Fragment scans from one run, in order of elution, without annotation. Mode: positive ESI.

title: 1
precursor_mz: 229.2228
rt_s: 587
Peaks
1) pico 102.9528 intens. 40
2) pico 113.9630 intens. 40
3) pico 125.0678 intens. 40
4) pico 132.9895 intens. 40
5) pico 168.9483 intens. 48
6) pico 172.2057 intens. 999
7) pico 173.2085 intens. 176
8) pico 180.9913 intens. 42
9) pico 202.0762 intens. 67
10) pico 203.0820 intens. 53

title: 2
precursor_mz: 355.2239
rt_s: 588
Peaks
1) pico 120.9945 intens. 30
2) pico 150.1184 intens. 24
3) pico 217.0026 intens. 24
4) pico 220.0863 intens. 35
5) pico 235.0588 intens. 33
6) pico 255.0966 intens. 24
7) pico 282.2787 intens. 106
8) pico 282.3041 intens. 29
9) pico 283.2823 intens. 31
10) pico 355.2274 intens. 999

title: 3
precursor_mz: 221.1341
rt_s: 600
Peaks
1) pico 95.0504 intens. 201
2) pico 120.0425 intens. 221
3) pico 135.0498 intens. 208
4) pico 149.0217 intens. 315
5) pico 160.0763 intens. 275
6) pico 163.0461 intens. 255
7) pico 165.0505 intens. 208
8) pico 189.0691 intens. 268
9) pico 191.0820 intens. 999
10) pico 192.0907 intens. 724

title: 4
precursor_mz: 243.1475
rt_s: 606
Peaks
1) pico 98.0580 intens. 500
2) pico 98.9824 intens. 259
3) pico 105.0723 intens. 289
4) pico 113.0016 intens. 253
5) pico 120.0800 intens. 999
6) pico 121.1026 intens. 295
7) pico 137.9329 intens. 253
8) pico 154.0740 intens. 457
9) pico 165.0695 intens. 457
10) pico 240.1011 intens. 295

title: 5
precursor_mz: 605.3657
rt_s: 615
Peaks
1) pico 102.0663 intens. 771
2) pico 117.0899 intens. 268
3) pico 124.0798 intens. 637
4) pico 133.0853 intens. 999
5) pico 144.0767 intens. 177
6) pico 146.0929 intens. 310
7) pico 155.0988 intens. 159
8) pico 168.1065 intens. 168
9) pico 177.1123 intens. 466
10) pico 580.3813 intens. 143

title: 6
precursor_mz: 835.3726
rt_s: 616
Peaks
1) pico 102.0661 intens. 431
2) pico 117.0902 intens. 267
3) pico 124.0797 intens. 444
4) pico 133.0855 intens. 999
5) pico 144.0763 intens. 203
6) pico 146.0925 intens. 271
7) pico 166.0899 intens. 188
8) pico 177.1121 intens. 467
9) pico 188.1032 intens. 196
10) pico 835.3735 intens. 271

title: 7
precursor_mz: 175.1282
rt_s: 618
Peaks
1) pico 101.0030 intens. 182
2) pico 105.0671 intens. 253
3) pico 115.0526 intens. 260
4) pico 117.0676 intens. 681
5) pico 126.9672 intens. 188
6) pico 128.0610 intens. 999
7) pico 129.0678 intens. 266
8) pico 149.0250 intens. 376
9) pico 155.0592 intens. 279
10) pico 157.0465 intens. 169

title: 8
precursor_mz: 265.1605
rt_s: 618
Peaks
1) pico 98.9809 intens. 999
2) pico 101.9466 intens. 589
3) pico 111.0438 intens. 692
4) pico 121.0974 intens. 397
5) pico 141.9943 intens. 410
6) pico 184.1042 intens. 435
7) pico 191.0841 intens. 922
8) pico 192.0937 intens. 845
9) pico 193.0955 intens. 410
10) pico 220.0900 intens. 819

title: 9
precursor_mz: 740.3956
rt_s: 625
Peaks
1) pico 102.0661 intens. 528
2) pico 117.0902 intens. 240
3) pico 120.0798 intens. 347
4) pico 124.0798 intens. 422
5) pico 133.0851 intens. 999
6) pico 144.0761 intens. 177
7) pico 146.0935 intens. 249
8) pico 177.1122 intens. 345
9) pico 281.1861 intens. 327
10) pico 313.1540 intens. 187

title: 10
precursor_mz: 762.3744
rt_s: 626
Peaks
1) pico 102.0662 intens. 521
2) pico 117.0903 intens. 267
3) pico 124.0798 intens. 458
4) pico 133.0854 intens. 999
5) pico 144.0766 intens. 272
6) pico 146.0932 intens. 296
7) pico 166.0900 intens. 209
8) pico 177.1120 intens. 424
9) pico 188.1030 intens. 173
10) pico 762.3812 intens. 623

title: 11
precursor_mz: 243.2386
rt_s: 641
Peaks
1) pico 98.0585 intens. 442
2) pico 103.0528 intens. 327
3) pico 120.0813 intens. 999
4) pico 126.0789 intens. 265
5) pico 129.0700 intens. 362
6) pico 141.0696 intens. 248
7) pico 154.0727 intens. 283
8) pico 166.0729 intens. 230
9) pico 186.2245 intens. 513
10) pico 200.2357 intens. 734

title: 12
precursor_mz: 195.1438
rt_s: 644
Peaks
1) pico 98.0591 intens. 999
2) pico 107.0099 intens. 204
3) pico 107.0460 intens. 277
4) pico 124.1117 intens. 310
5) pico 135.0425 intens. 449
6) pico 135.0883 intens. 167
7) pico 150.1063 intens. 159
8) pico 154.0740 intens. 579
9) pico 169.1321 intens. 408
10) pico 180.1013 intens. 130

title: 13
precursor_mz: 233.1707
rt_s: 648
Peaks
1) pico 95.0835 intens. 999
2) pico 105.0687 intens. 193
3) pico 107.0838 intens. 274
4) pico 109.1006 intens. 247
5) pico 115.0513 intens. 215
6) pico 123.1124 intens. 210
7) pico 130.9204 intens. 210
8) pico 135.1152 intens. 263
9) pico 191.1808 intens. 338
10) pico 192.0950 intens. 231

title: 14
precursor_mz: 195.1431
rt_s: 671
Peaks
1) pico 98.0588 intens. 506
2) pico 107.0476 intens. 253
3) pico 107.0597 intens. 191
4) pico 121.0755 intens. 302
5) pico 124.1132 intens. 314
6) pico 124.9037 intens. 191
7) pico 133.9599 intens. 191
8) pico 135.0441 intens. 253
9) pico 141.1413 intens. 191
10) pico 154.0727 intens. 999

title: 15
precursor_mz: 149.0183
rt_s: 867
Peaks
1) pico 102.0438 intens. 155
2) pico 105.0440 intens. 155
3) pico 117.0543 intens. 263
4) pico 121.0285 intens. 999
5) pico 121.0865 intens. 182
6) pico 122.0406 intens. 196
7) pico 123.0916 intens. 196
8) pico 133.9591 intens. 452
9) pico 135.1033 intens. 236
10) pico 147.0921 intens. 243

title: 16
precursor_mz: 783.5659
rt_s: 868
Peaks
1) pico 117.0903 intens. 186
2) pico 133.0849 intens. 212
3) pico 144.0768 intens. 195
4) pico 166.0907 intens. 108
5) pico 177.1127 intens. 127
6) pico 188.1027 intens. 127
7) pico 393.2968 intens. 999
8) pico 394.2999 intens. 251
9) pico 413.2656 intens. 550
10) pico 414.2695 intens. 143

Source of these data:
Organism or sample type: Photorhabdus or Xenorhabdus
MS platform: impact
Preparation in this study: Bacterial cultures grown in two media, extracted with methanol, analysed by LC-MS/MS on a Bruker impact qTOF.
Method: Bruker impact qTOF LC-MS/MS
Extract: methanol
Material: bacterial culture extract
Data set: PhotoXeno Thai screen
Repository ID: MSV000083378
